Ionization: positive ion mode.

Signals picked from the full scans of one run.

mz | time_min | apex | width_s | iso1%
518.470 | 17.23 | 1.8e1 | 4 | -
575.522 | 17.24 | 4.8e1 | 16 | -
487.359 | 17.24 | 4.7e1 | 12 | -
643.582 | 17.24 | 3.3e1 | 9 | -
537.920 | 17.24 | 3.2e1 | 13 | -
575.409 | 17.24 | 3.1e1 | 9 | -
535.498 | 17.24 | 2.6e1 | 4 | -
544.471 | 17.24 | 2.6e1 | 5 | -
497.486 | 17.24 | 1.5e1 | 7 | -
502.428 | 17.24 | 1.2e1 | 4 | -
657.606 | 17.25 | 4.1e1 | 11 | -
525.509 | 17.25 | 3.2e1 | 6 | -
715.684 | 17.25 | 2.5e1 | 3 | -
508.937 | 17.25 | 2.0e1 | 5 | -
236.982 | 17.25 | 1.9e1 | 4 | -
685.421 | 17.25 | 1.8e1 | 4 | -
129.987 | 17.26 | 5.1e1 | 40 | -
628.571 | 17.26 | 4.6e1 | 3 | -
615.553 | 17.26 | 3.8e1 | 14 | -
626.652 | 17.26 | 3.4e1 | 5 | -
523.495 | 17.26 | 3.0e1 | 12 | -
760.746 | 17.26 | 2.3e1 | 4 | -
197.972 | 17.26 | 2.1e1 | 5 | -
471.343 | 17.26 | 1.9e1 | 5 | -
736.755 | 17.26 | 1.8e1 | 3 | -
147.933 | 17.26 | 1.1e1 | 4 | -
531.395 | 17.27 | 5.3e1 | 4 | -
520.472 | 17.27 | 3.7e1 | 3 | -
304.975 | 17.27 | 3.5e1 | 15 | -
689.673 | 17.27 | 3.5e1 | 8 | -
422.343 | 17.27 | 3.3e1 | 8 | -
633.602 | 17.28 | 5.4e1 | 6 | -
617.564 | 17.28 | 5.2e1 | 4 | -
656.609 | 17.28 | 4.3e1 | 7 | -
355.284 | 17.28 | 3.2e1 | 8 | -
730.707 | 17.28 | 3.0e1 | 4 | -
486.494 | 17.28 | 2.2e1 | 8 | -
750.751 | 17.28 | 1.9e1 | 4 | -
588.548 | 17.28 | 5.1e1 | 2 | -
600.539 | 17.28 | 4.8e1 | 4 | -
229.139 | 17.28 | 4.3e1 | 17 | -
182.193 | 17.28 | 3.0e1 | 4 | -
518.460 | 17.28 | 2.8e1 | 6 | -
721.731 | 17.28 | 2.0e1 | 5 | -
631.587 | 17.29 | 4.8e1 | 13 | -
469.922 | 17.29 | 4.8e1 | 8 | -
487.362 | 17.29 | 4.5e1 | 6 | -
551.521 | 17.29 | 4.3e1 | 6 | -
512.515 | 17.29 | 4.2e1 | 10 | -
355.278 | 17.29 | 3.7e1 | 5 | -
571.482 | 17.29 | 3.7e1 | 11 | -
659.621 | 17.29 | 3.7e1 | 11 | -
605.901 | 17.29 | 2.6e1 | 5 | -
494.460 | 17.29 | 2.4e1 | 2 | -
197.978 | 17.29 | 2.2e1 | 8 | -
841.805 | 17.29 | 1.6e1 | 8 | -
557.574 | 17.29 | 1.3e1 | 4 | -
514.531 | 17.30 | 2.5e1 | 5 | -
685.633 | 17.30 | 2.4e1 | 4 | -
501.866 | 17.30 | 1.9e1 | 4 | -
414.272 | 17.30 | 1.3e1 | 5 | -
579.561 | 17.31 | 5.4e1 | 16 | -
704.706 | 17.31 | 5.0e1 | 5 | -
512.509 | 17.31 | 3.8e1 | 5 | -
597.621 | 17.31 | 3.0e1 | 5 | -
612.647 | 17.31 | 2.6e1 | 3 | -
566.892 | 17.31 | 2.5e1 | 4 | -
530.837 | 17.31 | 2.2e1 | 4 | -
741.875 | 17.31 | 2.0e1 | 6 | -
637.640 | 17.32 | 5.1e1 | 6 | -
539.534 | 17.32 | 4.0e1 | 8 | -
686.508 | 17.32 | 3.6e1 | 15 | -
663.671 | 17.32 | 3.6e1 | 5 | -
555.565 | 17.32 | 3.0e1 | 4 | -
569.850 | 17.32 | 1.7e1 | 8 | -
304.300 | 17.32 | 1.1e1 | 4 | -
566.883 | 17.33 | 3.6e1 | 10 | -
215.126 | 17.33 | 3.4e1 | 8 | -
598.629 | 17.33 | 2.9e1 | 3 | -
537.907 | 17.33 | 2.8e1 | 12 | -
545.474 | 17.33 | 2.3e1 | 7 | -
495.461 | 17.33 | 2.0e1 | 7 | -
186.146 | 17.33 | 1.8e1 | 9 | -
553.547 | 17.34 | 4.1e1 | 7 | -
561.511 | 17.34 | 3.5e1 | 3 | -
823.539 | 17.34 | 3.1e1 | 8 | -
572.504 | 17.34 | 3.0e1 | 8 | -
542.546 | 17.34 | 3.0e1 | 6 | -
365.893 | 17.34 | 2.0e1 | 10 | -
748.781 | 17.34 | 1.8e1 | 4 | -
831.601 | 17.34 | 1.4e1 | 4 | -
838.838 | 17.34 | 1.2e1 | 3 | -
714.683 | 17.34 | 4.5e1 | 7 | -
611.622 | 17.34 | 4.2e1 | 4 | -
728.701 | 17.34 | 3.3e1 | 8 | -
508.492 | 17.34 | 3.2e1 | 6 | -
643.599 | 17.34 | 3.1e1 | 3 | -
182.190 | 17.34 | 3.1e1 | 9 | -
654.680 | 17.34 | 2.2e1 | 5 | -
136.021 | 17.34 | 1.3e1 | 9 | -
526.532 | 17.35 | 5.1e1 | 23 | 54
742.709 | 17.35 | 2.9e1 | 14 | -
802.787 | 17.35 | 2.7e1 | 5 | -
673.883 | 17.35 | 2.1e1 | 7 | -
112.089 | 17.35 | 1.7e1 | 9 | -
393.295 | 17.35 | 1.6e1 | 10 | -
722.755 | 17.35 | 1.6e1 | 5 | -
331.209 | 17.35 | 1.0e1 | 5 | -
577.542 | 17.36 | 5.2e1 | 21 | -
694.688 | 17.36 | 4.9e1 | 5 | -
665.669 | 17.36 | 3.6e1 | 9 | -
304.972 | 17.36 | 3.3e1 | 10 | -
677.674 | 17.36 | 3.1e1 | 7 | -
511.502 | 17.36 | 2.4e1 | 7 | -
326.880 | 17.36 | 2.2e1 | 5 | -
617.564 | 17.37 | 4.7e1 | 3 | -
601.534 | 17.37 | 4.7e1 | 5 | -
413.268 | 17.37 | 4.7e1 | 14 | -
549.513 | 17.37 | 3.8e1 | 4 | -
613.528 | 17.37 | 3.8e1 | 3 | -
583.599 | 17.37 | 3.4e1 | 8 | -
715.684 | 17.37 | 2.5e1 | 4 | -
197.974 | 17.37 | 2.0e1 | 6 | -
766.730 | 17.37 | 1.8e1 | 7 | -
478.435 | 17.37 | 1.8e1 | 12 | -
440.935 | 17.37 | 1.4e1 | 3 | -
563.533 | 17.38 | 4.5e1 | 4 | -
572.517 | 17.38 | 3.5e1 | 13 | -
625.646 | 17.38 | 3.5e1 | 15 | -
547.495 | 17.38 | 3.0e1 | 3 | -
756.723 | 17.38 | 2.5e1 | 6 | -
452.416 | 17.38 | 1.2e1 | 4 | -
273.164 | 17.39 | 4.6e1 | 4 | -
670.615 | 17.39 | 4.5e1 | 10 | -
675.648 | 17.39 | 4.2e1 | 12 | -
666.809 | 17.39 | 1.6e1 | 5 | -
637.839 | 17.39 | 1.5e1 | 8 | -
548.507 | 17.39 | 5.4e1 | 6 | -
510.497 | 17.39 | 5.2e1 | 14 | -
537.508 | 17.39 | 3.5e1 | 2 | -
744.721 | 17.39 | 3.2e1 | 5 | -
504.449 | 17.39 | 2.2e1 | 10 | -
731.708 | 17.39 | 2.0e1 | 3 | -
583.493 | 17.39 | 2.0e1 | 4 | -
663.632 | 17.40 | 5.3e1 | 6 | -
469.918 | 17.40 | 5.1e1 | 11 | -
522.492 | 17.40 | 4.9e1 | 6 | -
603.560 | 17.40 | 4.8e1 | 18 | -
534.501 | 17.40 | 4.6e1 | 6 | -
628.575 | 17.40 | 4.6e1 | 9 | -
549.503 | 17.40 | 4.6e1 | 10 | -
560.510 | 17.40 | 4.2e1 | 4 | -
556.575 | 17.40 | 3.2e1 | 12 | -
498.907 | 17.40 | 3.1e1 | 5 | -
401.936 | 17.40 | 3.0e1 | 10 | -
605.892 | 17.40 | 2.9e1 | 3 | -
521.481 | 17.40 | 2.1e1 | 5 | -
665.532 | 17.40 | 1.8e1 | 7 | -
524.515 | 17.41 | 4.9e1 | 14 | -
642.589 | 17.41 | 4.9e1 | 4 | -
584.608 | 17.41 | 3.5e1 | 7 | -
673.647 | 17.41 | 2.5e1 | 3 | -
518.465 | 17.41 | 2.4e1 | 3 | -
484.478 | 17.41 | 2.2e1 | 11 | -
422.340 | 17.41 | 2.2e1 | 2 | -
699.644 | 17.41 | 2.2e1 | 5 | -
528.547 | 17.41 | 2.0e1 | 4 | -
365.883 | 17.41 | 1.9e1 | 9 | -
440.942 | 17.41 | 1.5e1 | 8 | -
497.492 | 17.41 | 1.4e1 | 7 | -
629.575 | 17.42 | 4.4e1 | 18 | -
455.307 | 17.42 | 3.4e1 | 12 | -
669.604 | 17.42 | 2.6e1 | 5 | -
702.864 | 17.42 | 2.4e1 | 5 | -
359.231 | 17.42 | 1.6e1 | 6 | -
783.753 | 17.42 | 9.1e0 | 4 | -
659.622 | 17.43 | 3.9e1 | 6 | -
597.618 | 17.43 | 3.4e1 | 4 | -
146.982 | 17.43 | 2.5e1 | 5 | -
701.688 | 17.43 | 2.4e1 | 9 | -
516.453 | 17.43 | 1.4e1 | 8 | -
170.095 | 17.43 | 1.3e1 | 5 | -
750.520 | 17.43 | 1.2e1 | 3 | -
702.665 | 17.44 | 5.1e1 | 5 | -
649.638 | 17.44 | 5.0e1 | 3 | -
656.611 | 17.44 | 4.9e1 | 6 | -
631.592 | 17.44 | 4.3e1 | 10 | -
546.493 | 17.44 | 3.8e1 | 4 | -
705.690 | 17.44 | 3.8e1 | 7 | -
716.700 | 17.44 | 3.7e1 | 7 | -
585.507 | 17.44 | 2.9e1 | 4 | -
468.443 | 17.44 | 1.7e1 | 7 | -
433.337 | 17.44 | 1.7e1 | 9 | -
173.079 | 17.44 | 1.4e1 | 6 | -
534.493 | 17.45 | 4.8e1 | 16 | -
553.541 | 17.45 | 4.5e1 | 3 | -
693.681 | 17.45 | 4.2e1 | 6 | -
229.144 | 17.45 | 3.4e1 | 6 | -
523.498 | 17.45 | 3.0e1 | 4 | -
500.506 | 17.45 | 1.7e1 | 6 | -
